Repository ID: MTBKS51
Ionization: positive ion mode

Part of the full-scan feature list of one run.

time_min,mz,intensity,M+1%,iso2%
14.98,632.590,4.8e1,-,-
14.98,568.565,4.3e1,-,-
14.98,571.457,5.5e1,-,-
14.98,588.531,5.2e1,-,-
14.98,394.335,3.7e1,-,-
14.99,572.428,8.4e1,-,-
14.99,469.434,6.2e1,-,-
14.99,495.457,5.9e1,-,-
14.99,560.499,5.8e1,-,-
14.99,357.258,4.5e1,-,-
14.99,539.517,4.2e1,-,-
14.99,557.447,4.1e1,-,-
14.99,591.554,4.0e1,-,-
14.99,336.304,3.1e1,-,-
15.00,528.407,1.1e2,-,-
15.00,484.376,1.1e2,43,-
15.00,284.911,1.0e2,-,-
15.00,145.957,6.3e1,-,-
15.00,465.399,5.5e1,-,-
15.00,527.418,5.4e1,-,-
15.00,582.572,4.2e1,-,-
15.00,379.293,3.8e1,-,-
15.00,804.579,3.2e1,-,-
15.01,606.575,6.1e1,-,-
15.01,423.342,5.2e1,-,-
15.01,512.502,4.3e1,-,-
15.01,1242.504,3.9e1,-,-
15.01,616.443,3.8e1,-,-
15.01,475.392,3.5e1,-,-
15.01,513.413,3.5e1,-,-
15.01,650.612,3.3e1,-,-
15.02,526.422,1.1e2,-,-
15.02,273.164,3.2e1,-,-
15.03,522.483,1.0e2,-,-
15.03,509.473,5.8e1,-,-
15.03,594.585,5.3e1,-,-
15.03,487.366,4.8e1,-,-
15.03,634.610,4.7e1,-,-
15.03,599.485,3.7e1,-,-
15.04,490.422,7.7e1,-,-
